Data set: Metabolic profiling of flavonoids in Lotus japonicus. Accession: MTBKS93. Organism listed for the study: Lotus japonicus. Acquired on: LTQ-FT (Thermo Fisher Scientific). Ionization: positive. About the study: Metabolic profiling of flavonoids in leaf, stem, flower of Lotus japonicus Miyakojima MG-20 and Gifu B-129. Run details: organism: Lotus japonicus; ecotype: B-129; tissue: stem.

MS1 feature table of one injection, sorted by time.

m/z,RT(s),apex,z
294.2650,1656,3.5e5,-
403.1979,1657,3.5e5,1
271.1890,1662,4.6e5,1
773.2175,1663,9.6e5,1
266.2336,1664,2.5e5,-
476.1784,1665,7.5e5,1
934.3252,1665,3.7e5,1
939.2811,1665,1.7e5,1
271.1890,1666,4.4e5,-
481.1339,1666,3.4e5,1
271.1890,1669,4.6e5,-
388.2555,1674,6.5e5,1
393.2111,1674,3.1e5,1
416.2870,1676,3.3e5,1
294.2649,1677,4.7e5,1
389.2185,1682,3.0e5,1
810.4193,1689,1.5e5,-
419.0987,1700,1.1e6,1
271.1889,1700,4.7e5,1
266.2336,1700,2.3e5,-
294.2649,1703,3.9e5,-
271.1890,1708,3.8e5,1
422.1973,1709,2.8e5,1
294.2650,1709,4.0e5,-
543.0503,1711,1.6e5,1
503.1184,1717,1.8e5,-
263.0536,1718,1.7e5,-
500.1099,1721,2.6e5,2
620.1425,1721,2.4e5,1
294.2651,1725,3.7e5,-
463.1255,1726,1.4e6,1
266.2337,1728,2.6e5,1
294.2651,1729,4.3e5,1
456.2098,1731,3.6e5,1
339.0938,1731,1.5e5,1
461.1653,1732,1.9e5,1
439.1833,1732,1.8e5,1
271.1891,1736,5.1e5,-
291.0876,1736,1.5e5,1
404.2300,1737,1.5e5,1
271.1891,1741,5.5e5,1
294.2651,1741,4.9e5,1
757.2222,1742,8.9e6,1
378.6119,1742,4.2e5,2
266.2337,1742,2.9e5,1
378.6147,1742,2.6e5,2
404.1574,1742,2.2e5,1
779.2069,1745,3.7e5,1
544.3008,1748,2.0e5,1
886.2666,1758,2.9e5,1
294.2650,1763,3.4e5,-
348.1304,1766,1.7e5,1
365.1570,1766,1.6e5,1
432.2823,1767,3.1e5,1
391.2343,1767,2.2e5,1
463.1252,1769,1.6e6,1
271.1890,1772,5.2e5,1
387.2031,1772,1.5e5,1
886.2657,1777,1.3e6,1
294.2650,1777,3.4e5,1
908.2491,1777,3.4e5,1
903.2937,1777,1.6e5,1
266.2336,1780,2.6e5,1
404.1568,1781,5.0e5,1
426.1389,1781,1.6e5,1
421.1835,1782,2.2e5,1
294.2650,1785,3.7e5,-
266.2336,1785,2.8e5,1
870.2721,1790,1.5e5,1
266.2336,1793,2.7e5,-
271.1889,1795,5.2e5,-
294.2650,1795,3.9e5,1
294.2649,1801,3.5e5,-
294.2649,1808,3.7e5,-
294.2649,1818,3.8e5,-
353.1457,1820,1.6e5,1
294.2649,1823,3.8e5,1
294.2649,1829,3.9e5,-
266.2336,1831,2.7e5,1
862.2452,1838,3.2e5,1
524.1424,1839,1.9e5,1
294.2650,1841,3.9e5,-
266.2336,1842,2.6e5,-
588.1952,1845,4.5e5,1
271.1889,1846,5.3e5,-
294.2650,1846,3.9e5,-
433.1148,1846,3.2e5,1
380.0338,1846,1.6e5,-
353.1457,1848,2.1e5,1
294.2649,1849,3.9e5,1
727.2112,1859,9.0e5,1
266.2336,1859,2.8e5,-
510.1816,1863,2.3e5,1
843.2605,1863,1.5e5,1
294.2650,1869,4.1e5,-
266.2336,1873,2.9e5,1
294.2650,1881,4.1e5,-
611.1635,1884,4.5e5,1
843.2602,1887,2.1e5,1
294.2650,1895,3.9e5,-
480.1707,1895,2.8e5,1
727.2118,1901,1.8e5,1
611.1633,1906,1.5e6,1
271.1889,1906,5.5e5,1
633.1461,1907,1.6e5,1
294.2650,1912,4.1e5,1
679.2269,1912,2.8e5,1
393.1771,1915,2.4e5,1
266.2336,1925,2.8e5,-
294.2649,1941,4.4e5,-
480.1708,1943,2.7e5,1
266.2336,1953,2.8e5,-
294.2650,1961,4.8e5,1
393.1773,1964,1.7e5,1
551.2152,1966,1.7e5,1
271.1889,1968,5.5e5,-
627.1590,1969,3.2e5,1
294.2650,1977,4.4e5,-
266.2336,1977,2.8e5,-
681.2805,1979,3.2e5,1
294.2650,1983,4.3e5,-
581.1533,1983,2.7e5,1
617.1513,1984,1.5e5,1
595.1684,1984,1.4e6,1
266.2336,1987,2.7e5,1
564.1740,1987,2.2e5,1
271.1889,1988,4.8e5,-
266.2336,1992,2.5e5,-
252.0876,1997,1.7e5,-
294.2650,1998,4.7e5,1
252.0876,1999,1.8e5,1
294.2649,2009,4.8e5,1
266.2336,2009,2.7e5,-
294.2649,2017,4.7e5,1
294.2650,2022,4.8e5,-
266.2336,2022,2.6e5,-
271.1889,2025,5.1e5,-
393.1773,2025,1.8e5,1
271.1890,2027,5.8e5,-
595.1682,2031,5.7e6,1
1189.3364,2031,2.3e5,1
297.5846,2032,2.5e5,2
297.5862,2032,1.7e5,2
271.1891,2033,5.5e5,1
617.1514,2033,3.4e5,-
266.2337,2034,2.4e5,-
266.2336,2045,3.0e5,1
294.2650,2049,4.9e5,1
271.1889,2052,5.7e5,-
625.1800,2053,4.7e5,1
294.2651,2054,4.8e5,-
271.1890,2055,5.7e5,1
595.1686,2057,1.9e6,1
675.2302,2057,2.2e5,1
295.0938,2057,1.9e5,1
635.2369,2058,1.1e6,1
670.2745,2058,5.2e5,1
266.2337,2058,3.0e5,1
294.2651,2060,4.2e5,-
271.1890,2062,5.6e5,1
411.1417,2068,1.5e5,1
266.2336,2069,2.8e5,-
494.2619,2072,4.6e5,1
294.2650,2073,4.6e5,1
477.2353,2073,4.2e5,1
459.2245,2073,3.7e5,1
499.2174,2073,2.9e5,1
266.2337,2078,2.7e5,-
565.1577,2081,1.2e6,1
271.1890,2083,5.7e5,1
611.1640,2092,4.4e5,1
549.2570,2095,5.6e5,1
271.1890,2096,5.4e5,-
542.2108,2096,1.5e5,1
294.2650,2099,4.5e5,1
271.1889,2106,6.2e5,1
795.2391,2106,2.5e5,1
741.2283,2106,1.5e5,1
294.2650,2108,4.5e5,1
266.2336,2108,3.1e5,1
294.2650,2111,4.5e5,-
765.2280,2113,3.7e5,1
266.2336,2115,2.9e5,-
599.2001,2124,2.1e5,1
294.2650,2126,4.4e5,1
503.1935,2133,5.8e5,1
294.2650,2133,4.6e5,-
266.2336,2133,2.7e5,-
681.1699,2135,4.7e5,1
379.1017,2137,1.6e5,1
374.1462,2138,2.7e5,1
482.2619,2140,1.5e5,1
294.2650,2143,4.4e5,-
321.1094,2148,3.5e5,1
321.1093,2151,3.3e5,1
827.2653,2156,2.2e5,1
711.1807,2160,3.0e5,1
760.2701,2164,2.8e5,1
743.2435,2164,1.5e5,1
765.2257,2164,1.5e5,1
252.0876,2165,2.0e5,1
294.2650,2171,4.5e5,-
475.2196,2174,1.8e5,1
327.1088,2179,3.7e5,1
266.2336,2182,3.0e5,-
294.2650,2184,4.1e5,1
266.2336,2187,3.3e5,1
495.2096,2191,1.8e5,1
271.1890,2199,7.5e5,-
1157.3482,2201,5.8e5,1
579.1732,2202,8.5e6,1
289.5870,2202,4.0e5,2
289.5886,2203,2.5e5,2
294.2652,2206,4.0e5,-
751.2502,2210,2.3e5,1
266.2338,2210,2.9e5,-
266.2337,2214,3.0e5,1
721.2383,2216,1.6e5,1
294.2650,2223,4.4e5,-
609.1848,2223,3.9e5,1
294.2650,2231,4.4e5,1
843.2610,2231,2.0e5,1
860.2876,2232,2.5e5,1
266.2337,2238,3.4e5,-
294.2651,2239,4.4e5,-
756.2760,2240,9.7e5,1
761.2318,2241,4.7e5,1
589.1955,2241,3.3e5,1
721.2379,2242,3.3e6,1
294.2651,2244,4.3e5,-
667.3016,2249,3.4e5,1
929.2058,2249,2.4e5,1
465.1044,2261,3.9e6,1
271.1890,2261,5.6e5,-
951.1878,2261,1.9e5,1
487.0872,2262,2.5e5,-
271.1890,2266,5.6e5,-
841.2808,2268,1.1e6,1
294.2651,2269,4.0e5,1
271.1889,2270,6.2e5,-
667.3010,2274,2.6e5,1
266.2337,2275,3.1e5,-
294.2650,2276,4.2e5,-
294.2650,2283,4.2e5,1
619.2053,2284,4.4e5,1
654.2428,2284,1.7e5,1
1121.5466,2285,3.0e5,1
294.2650,2292,4.1e5,-
294.2650,2300,4.3e5,-
489.1966,2301,2.5e5,1
339.0937,2301,2.1e5,1
484.2411,2303,5.2e5,1
266.2336,2303,3.3e5,1
266.2336,2311,3.1e5,-
1135.5611,2312,7.5e5,1
1151.5566,2313,1.8e5,1
271.1889,2313,5.9e5,1
635.2584,2319,2.0e5,1
271.1890,2321,5.9e5,1
266.2337,2324,3.6e5,-
689.2839,2324,2.5e5,1
667.3004,2325,2.7e6,1
294.2651,2325,4.2e5,-
271.1890,2326,5.8e5,-
624.2323,2328,3.6e5,1
629.1881,2328,1.9e5,1
589.1947,2329,1.1e6,1
519.2097,2333,1.2e6,1
536.2367,2333,4.2e5,1
541.1922,2333,2.8e5,1
294.2651,2334,4.4e5,-
266.2337,2338,3.2e5,-
853.2828,2339,2.2e5,1
498.2572,2340,1.7e5,1
635.2586,2341,3.3e5,1
266.2337,2342,3.3e5,-
670.2958,2342,1.5e5,1
271.1891,2351,6.4e5,1
667.3013,2353,1.5e6,1
266.2337,2353,3.8e5,-
1011.4869,2353,1.9e5,1
989.5022,2354,3.1e6,1
829.2460,2358,6.2e5,1
846.2729,2358,4.8e5,1
294.2652,2358,4.2e5,-
851.2286,2358,1.9e5,1
271.1890,2359,5.7e5,-
729.2853,2372,3.0e5,1
746.3119,2372,2.3e5,1
711.2746,2372,1.9e5,1
751.2673,2372,1.6e5,1
449.1097,2374,8.7e5,1
294.2650,2376,4.7e5,-
271.1889,2378,5.9e5,-
294.2650,2393,4.4e5,-
388.1619,2397,3.9e5,1
393.1173,2397,1.8e5,1
435.0940,2400,8.2e5,1
294.2650,2408,4.5e5,-
271.1889,2413,5.7e5,-
628.2270,2415,2.8e5,1
294.2650,2416,4.5e5,-
611.2004,2416,3.3e5,1
533.1318,2419,1.8e5,1
271.1890,2420,5.6e5,-
479.1208,2420,1.8e5,1
366.1775,2422,2.3e5,1
371.1330,2422,1.5e5,1
449.1096,2423,1.7e6,1
471.0921,2423,1.6e5,1
271.1889,2426,6.0e5,1
294.2650,2426,4.3e5,1
294.2650,2433,4.6e5,-
489.1966,2440,2.1e5,-
271.1890,2441,5.2e5,-
479.1206,2441,4.6e5,1
484.2412,2441,3.8e5,1
266.2336,2441,3.2e5,-
339.0936,2441,1.6e5,1
665.2852,2443,6.2e5,1
271.1890,2453,6.4e5,-
859.2560,2453,2.4e5,1
449.1096,2455,1.1e6,1
665.2855,2463,2.5e5,1
817.4277,2465,3.0e6,1
409.2175,2466,1.2e6,2
294.2650,2466,4.8e5,-
266.2336,2466,3.1e5,-
271.1890,2469,5.8e5,-
294.2650,2472,5.1e5,1
519.2097,2476,4.0e5,1
536.2366,2477,2.0e5,1
271.1889,2481,5.5e5,-
294.2650,2486,5.1e5,-
294.2650,2490,5.3e5,-
266.2336,2491,3.1e5,1
271.1889,2491,5.7e5,1
667.3011,2491,2.9e5,1
271.1889,2496,5.4e5,-
1075.5036,2496,1.9e5,1
266.2336,2501,2.9e5,-
683.2584,2502,1.6e5,1
271.1889,2504,5.8e5,1
294.2650,2504,5.1e5,-
266.2336,2505,3.0e5,-
748.2676,2512,1.8e5,1
1007.3620,2515,1.7e5,1
294.2650,2519,5.6e5,-
294.2650,2529,6.3e5,1
570.2422,2534,4.4e5,1
575.1977,2534,2.0e5,1
425.0945,2535,3.1e5,1
271.1890,2537,5.2e5,-
419.0992,2537,2.0e5,1
294.2650,2540,6.2e5,-
266.2336,2542,2.8e5,-
294.2649,2545,6.0e5,-
1121.5828,2546,4.9e5,1
294.2650,2550,6.5e5,1
271.1890,2551,4.9e5,-
667.3009,2553,2.9e5,1
653.2113,2561,4.3e5,1
670.2379,2561,3.1e5,1
859.3442,2563,1.8e5,1
459.2246,2565,3.9e5,1
494.2621,2565,2.0e5,1
886.3676,2568,2.4e5,1
252.2179,2571,3.5e5,-
565.1216,2575,1.6e5,1
294.2650,2581,5.8e5,-
967.3512,2590,2.1e5,1
294.2649,2596,6.6e5,-
252.2180,2597,1.9e5,-
294.2650,2599,6.4e5,1
271.1890,2599,4.9e5,1
266.2337,2601,2.6e5,-
714.2281,2603,7.6e5,1
719.1839,2603,3.2e5,1
697.2013,2604,1.3e6,1
294.2651,2604,6.3e5,-
266.2337,2609,2.6e5,-
1092.0739,2610,5.1e5,1
252.2180,2610,1.8e5,-
271.1890,2611,5.5e5,1
1091.5702,2614,2.6e6,1
266.2336,2622,2.7e5,-
1135.5617,2623,2.9e5,1
294.2650,2634,6.2e5,-
271.1889,2637,4.6e5,-
266.2336,2637,2.5e5,-
294.2649,2640,6.5e5,1
252.2179,2641,1.6e5,1
294.2650,2644,6.4e5,-
271.1890,2644,4.9e5,-
665.2853,2645,1.9e5,1
1075.3521,2651,1.8e5,1
271.1890,2653,4.6e5,1
547.1474,2654,1.8e5,1
570.2421,2657,3.7e5,1
425.0945,2657,2.5e5,1
